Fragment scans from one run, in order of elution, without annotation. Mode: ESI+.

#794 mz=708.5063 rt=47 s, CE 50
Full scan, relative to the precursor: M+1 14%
**strong [50-100%]** 327.0775 / 383.1381 / 439.2046 / 495.2697 / 551.3287
**medium [15-50%]** 153.9440 / 204.1467 / 251.0470 / 490.0038 / 690.5294

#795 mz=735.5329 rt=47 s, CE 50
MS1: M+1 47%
**strong [50-100%]** 82.7616 / 95.3697 / 126.1947 / 132.9974 / 184.4079 / 262.5949 / 272.6769 / 340.8623

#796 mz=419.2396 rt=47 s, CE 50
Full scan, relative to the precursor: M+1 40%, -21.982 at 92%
**strong [50-100%]** 419.2391
**medium [15-50%]** 85.5502 / 130.0662 / 185.5285 / 219.1304 / 302.4419

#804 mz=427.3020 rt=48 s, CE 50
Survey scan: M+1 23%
**strong [50-100%]** 427.3040
**weak [0-15%]** 78.1831 / 80.5451 / 81.5411 / 88.6466 / 163.2924 / 164.6687 / 168.5793 / 238.0540 / 246.6097

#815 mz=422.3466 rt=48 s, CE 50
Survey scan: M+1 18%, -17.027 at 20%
**strong [50-100%]** 74.6330 / 97.3706 / 98.2305 / 123.7368 / 206.8786 / 248.2870

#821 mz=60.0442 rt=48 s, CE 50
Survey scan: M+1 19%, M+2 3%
**strong [50-100%]** 60.0443
**medium [15-50%]** 43.0178
**weak [0-15%]** 42.0337

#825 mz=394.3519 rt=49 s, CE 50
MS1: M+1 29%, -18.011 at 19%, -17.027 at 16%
**strong [50-100%]** 57.0698 / 89.0596 / 394.3483
**medium [15-50%]** 381.4484

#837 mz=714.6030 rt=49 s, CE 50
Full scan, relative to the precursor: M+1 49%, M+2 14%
**strong [50-100%]** 101.0406 / 157.0666
**medium [15-50%]** 160.8781 / 322.3742 / 341.3110

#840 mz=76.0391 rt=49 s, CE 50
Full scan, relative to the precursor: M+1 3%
**strong [50-100%]** 76.0394
**medium [15-50%]** 71.7523

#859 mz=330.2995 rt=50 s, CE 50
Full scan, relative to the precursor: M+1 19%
**strong [50-100%]** 87.0440 / 330.2978
**medium [15-50%]** 57.0698 / 70.0651 / 88.0755 / 106.0863 / 270.2795
**weak [0-15%]** 52.9002 / 58.0650 / 71.0856 / 84.0770 / 85.1010 / 110.0052 / 148.0975

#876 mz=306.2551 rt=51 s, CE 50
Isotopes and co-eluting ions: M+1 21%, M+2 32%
**strong [50-100%]** 306.2563
**medium [15-50%]** 57.0699 / 71.0856 / 91.0538 / 106.0417 / 124.0519
**weak [0-15%]** 109.9028 / 111.0658 / 201.0600 / 217.1769

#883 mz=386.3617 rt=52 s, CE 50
**strong [50-100%]** 56.0198 / 87.0438 / 119.4872 / 142.5175 / 143.1066

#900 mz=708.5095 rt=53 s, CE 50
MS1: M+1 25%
**strong [50-100%]** 327.0774 / 383.1410 / 439.2060 / 495.2655 / 551.3286 / 607.3900
**medium [15-50%]** 78.0940 / 241.2391 / 698.3209

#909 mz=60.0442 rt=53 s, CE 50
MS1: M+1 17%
**strong [50-100%]** 60.0443
**medium [15-50%]** 43.0178
**weak [0-15%]** 42.0338

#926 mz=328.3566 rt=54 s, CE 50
**strong [50-100%]** 57.0698 / 328.3600
**medium [15-50%]** 65.9057 / 163.9409 / 272.2955 / 297.0044

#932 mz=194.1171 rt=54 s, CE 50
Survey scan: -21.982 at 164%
**strong [50-100%]** 135.0442 / 194.1172
**medium [15-50%]** 53.9322 / 66.9710 / 165.9364

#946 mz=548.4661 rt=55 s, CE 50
**strong [50-100%]** 89.0594 / 219.1755 / 548.4663
**medium [15-50%]** 150.0551 / 464.7870

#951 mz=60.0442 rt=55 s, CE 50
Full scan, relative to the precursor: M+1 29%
**strong [50-100%]** 44.0212 / 58.3182
**medium [15-50%]** 42.9708 / 47.4222

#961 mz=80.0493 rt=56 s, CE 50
**strong [50-100%]** 80.0495
**weak [0-15%]** 73.9095

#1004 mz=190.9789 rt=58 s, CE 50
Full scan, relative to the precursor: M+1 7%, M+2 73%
**strong [50-100%]** 105.9629
**medium [15-50%]** 45.0416 / 47.1354 / 50.4729 / 84.3930 / 99.7340 / 114.4030 / 137.6369

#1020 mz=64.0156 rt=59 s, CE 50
**strong [50-100%]** 40.0320 / 40.8680 / 40.9148 / 42.0035 / 43.2035 / 43.8496 / 44.6001 / 45.6932 / 45.7722 / 47.5494 / 47.5718 / 51.1539 / 52.0419 / 53.8496 / 54.9560 / 55.5347 / 56.1018 / 57.7639 / 60.8107 / 61.1875

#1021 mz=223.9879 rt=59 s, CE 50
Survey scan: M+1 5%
**strong [50-100%]** 68.1109 / 77.4322 / 136.4135 / 191.3230 / 198.7942

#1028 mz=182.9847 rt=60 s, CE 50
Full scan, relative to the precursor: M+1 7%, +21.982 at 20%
**strong [50-100%]** 85.4828 / 87.1123 / 160.5963

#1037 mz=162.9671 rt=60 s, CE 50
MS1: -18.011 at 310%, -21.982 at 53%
**strong [50-100%]** 40.6365 / 47.1979 / 79.5924 / 95.3776 / 117.0576 / 122.6554 / 129.8633

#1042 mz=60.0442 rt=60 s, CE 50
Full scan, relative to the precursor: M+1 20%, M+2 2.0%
**strong [50-100%]** 60.0443
**medium [15-50%]** 43.0178
**weak [0-15%]** 42.0338

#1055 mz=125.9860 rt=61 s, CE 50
**strong [50-100%]** 42.0663 / 47.1257 / 56.1592 / 66.2642 / 69.3596 / 108.9058

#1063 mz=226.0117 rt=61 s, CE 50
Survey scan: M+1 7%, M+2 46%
**strong [50-100%]** 66.0246 / 79.8684 / 185.8638 / 219.1807

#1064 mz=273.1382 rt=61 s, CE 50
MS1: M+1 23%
**strong [50-100%]** 167.0733 / 180.0807 / 273.1406
**medium [15-50%]** 177.9636

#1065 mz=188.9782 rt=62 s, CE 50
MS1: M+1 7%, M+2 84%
**strong [50-100%]** 55.6456 / 79.0712 / 138.7438 / 152.9064 / 155.7582 / 159.7135 / 162.5220 / 178.8094

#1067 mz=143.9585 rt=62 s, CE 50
**strong [50-100%]** 47.6418 / 97.6779 / 113.9604 / 117.4005 / 139.7269

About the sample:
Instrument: Thermo Orbitrap Exploris 240
Run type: blank
Data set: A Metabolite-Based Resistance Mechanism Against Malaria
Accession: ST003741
